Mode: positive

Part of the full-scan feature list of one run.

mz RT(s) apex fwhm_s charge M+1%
272.956 83 4.6e0 4 - -
358.934 83 8.1e0 5 - -
219.144 83 7.1e0 4 - -
381.083 84 4.1e1 4 - -
130.969 84 2.4e1 8 - -
113.968 84 2.3e1 4 - -
157.010 84 1.7e1 4 - -
141.021 84 1.4e1 6 - -
433.963 84 7.1e0 4 - -
116.069 84 4.1e0 4 - -
104.053 85 2.2e1 5 - -
147.030 85 6.1e0 5 - -
277.031 86 3.1e1 4 - -
419.953 86 1.8e1 5 - -
115.037 86 1.3e1 4 - -
347.947 86 6.9e0 5 - -
102.055 86 6.1e0 4 - -
492.909 87 4.1e0 4 - -
130.043 87 1.7e1 4 - -
257.949 87 1.1e1 6 - -
114.971 87 8.1e0 2 - -
141.018 88 3.5e1 8 - -
664.115 88 3.1e1 7 - -
461.971 88 2.8e1 3 - -
147.034 88 1.7e1 3 - -
454.985 89 1.4e1 5 - -
117.938 89 7.1e0 5 - -
426.012 89 6.2e0 4 - -
212.952 89 6.0e0 4 - -
450.980 89 4.1e1 6 - -
524.059 89 2.2e1 4 - -
148.061 89 1.9e1 14 - -
464.001 89 1.4e1 3 - -
143.034 90 4.2e1 5 - -
287.980 90 2.9e1 11 - -
428.030 90 2.3e1 4 - -
694.912 90 1.0e1 4 - -
123.010 90 1.7e1 5 - -
191.975 91 6.5e0 3 - -
247.129 91 2.6e1 5 - -
128.954 91 2.1e1 10 - -
264.955 91 1.4e1 4 - -
445.972 91 6.1e0 4 - -
439.996 92 3.2e1 7 - -
263.957 92 3.0e1 6 - -
147.032 92 2.4e1 3 - -
189.121 92 1.8e1 5 - -
364.060 92 1.0e1 6 - -
157.011 92 4.1e1 3 - -
175.028 92 2.6e1 5 - -
682.902 92 1.2e1 3 - -
111.008 93 3.3e1 8 - -
215.017 93 3.2e1 5 - -
157.016 93 3.2e1 9 - -
273.956 93 4.7e0 4 - -
173.968 93 5.1e0 2 - -
143.954 94 1.3e1 4 - -
514.126 94 3.0e0 3 - -
143.959 94 1.8e1 4 - -
116.070 94 8.1e0 8 - -
101.022 95 3.5e0 3 - -
434.972 95 3.0e0 3 - -
175.105 96 1.2e1 3 - -
185.004 96 8.1e0 5 - -
115.039 96 6.6e0 4 - -
101.054 96 3.0e0 3 - -
189.036 97 1.1e1 3 - -
188.097 97 9.1e0 3 - -
115.963 97 5.1e0 7 - -
305.968 97 4.1e0 5 - -
104.110 97 1.1e1 4 - -
117.938 98 1.3e1 4 - -
113.960 98 2.2e1 2 - -
170.084 98 5.1e0 2 - -
538.112 98 3.3e0 4 - -
118.078 98 3.0e0 5 - -
130.966 99 3.2e1 12 - -
381.072 99 1.3e1 4 - -
143.956 100 1.7e1 6 - -
213.960 100 8.1e0 7 - -
153.038 101 1.7e1 4 - -
348.068 101 1.6e1 5 - -
332.132 101 7.1e0 2 - -
244.998 101 5.1e0 4 - -
130.052 101 3.6e1 3 - -
153.043 101 1.0e1 5 - -
187.106 101 5.9e0 2 - -
228.011 101 5.1e0 6 - -
348.075 102 1.8e1 5 - -
381.081 102 1.0e1 3 - -
346.122 102 1.2e1 5 - -
223.063 103 4.8e0 4 - -
524.191 104 8.1e0 2 - -
120.071 104 5.1e0 5 - -
186.962 105 1.5e1 4 - -
182.081 106 3.7e1 3 - -
114.973 106 9.5e0 2 - -
115.040 106 9.1e0 10 - -
160.105 107 1.2e1 4 - -
148.062 107 9.1e0 5 - -
125.034 107 6.1e0 4 - -
121.065 107 3.2e1 3 - -
696.069 108 3.2e1 6 - -
313.575 108 1.7e1 4 - -
816.269 108 8.1e0 3 - -
114.071 108 6.1e0 6 - -
130.970 108 3.2e1 3 - -
516.108 108 5.6e0 3 - -
114.969 109 1.2e1 3 - -
139.010 109 9.1e0 6 - -
229.154 109 4.2e1 4 - -
261.098 109 7.8e0 4 - -
130.967 110 3.4e1 14 - -
128.952 110 2.9e1 17 - -
145.014 110 1.5e1 4 - -
594.151 111 7.1e0 9 - -
137.964 111 3.0e0 4 - -
119.047 112 4.1e1 3 - -
152.061 112 2.8e1 7 - -
322.585 112 1.2e1 4 - -
348.068 112 8.1e0 5 - -
167.063 112 6.9e0 3 - -
152.057 113 3.1e1 4 - -
667.060 113 1.4e1 3 - -
230.982 113 1.2e1 5 - -
287.978 113 1.1e1 3 - -
189.955 113 3.8e1 3 - -
275.015 113 2.1e1 4 - -
359.992 113 4.8e0 3 - -
158.005 113 3.0e0 4 - -
269.162 114 4.1e1 3 - -
115.965 114 8.1e0 6 - -
124.989 114 6.1e0 3 - -
104.104 114 5.1e0 4 - -
201.120 114 5.1e0 5 - -
337.097 114 6.1e0 3 - -
233.146 115 2.3e1 4 - -
113.967 115 3.8e1 7 - -
170.043 115 2.8e1 4 - -
142.050 115 1.3e1 4 - -
169.012 116 3.2e1 5 - -
128.950 116 2.9e1 4 - -
281.069 116 5.1e0 4 - -
157.998 117 1.1e1 5 - -
321.030 117 5.1e0 4 - -
147.066 117 4.1e0 4 - -
117.937 117 9.1e0 6 - -
114.969 117 8.1e0 4 - -
128.954 118 3.1e1 4 - -
121.068 118 2.5e1 3 - -
100.508 118 5.1e0 5 - -
186.958 119 2.0e1 4 - -
130.050 119 1.0e1 6 - -
115.960 119 5.3e0 4 - -
102.093 119 5.1e0 6 - -
148.055 120 6.1e0 8 - -
139.018 120 5.7e0 9 - -
173.131 120 3.0e0 4 - -
104.113 121 4.1e0 5 - -
128.951 121 3.4e1 8 - -
193.125 122 1.5e1 4 - -
116.072 122 1.5e1 6 - -
153.066 122 1.4e1 2 - -
149.954 122 4.1e0 5 - -
288.205 123 2.5e1 4 - -
276.163 123 8.7e0 3 - -
129.043 124 4.1e0 3 - -
145.927 125 1.4e1 4 - -
261.145 125 3.6e1 4 - -
114.974 125 1.4e1 4 - -
236.930 125 4.1e0 3 - -
113.023 125 4.1e0 5 - -
100.508 125 4.1e0 6 - -
163.091 125 4.1e0 3 - -
258.888 125 3.0e0 5 - -
111.020 126 1.8e1 6 - -
143.966 126 1.3e1 5 - -
261.042 126 1.2e1 4 - -
130.056 126 6.1e0 4 - -
355.094 126 3.0e0 4 - -
268.108 127 3.6e1 5 - -
131.975 127 8.4e0 3 - -
113.023 128 4.1e0 5 - -
130.006 128 5.1e0 7 - -
128.953 129 3.5e1 10 - -
185.958 129 1.2e1 4 - -
203.140 130 2.4e1 2 - -
123.042 130 1.5e1 3 - -
158.006 130 1.5e1 5 - -
114.969 130 1.3e1 8 - -
115.961 131 8.7e0 4 - -
111.022 131 1.8e1 5 - -
117.943 132 8.8e0 3 - -
114.974 132 1.2e1 6 - -
186.961 133 3.0e1 12 - -
147.046 133 5.1e0 4 - -
158.001 134 1.4e1 7 - -
132.102 134 1.1e1 4 - -
112.017 134 4.1e0 5 - -
139.977 134 7.1e0 4 - -
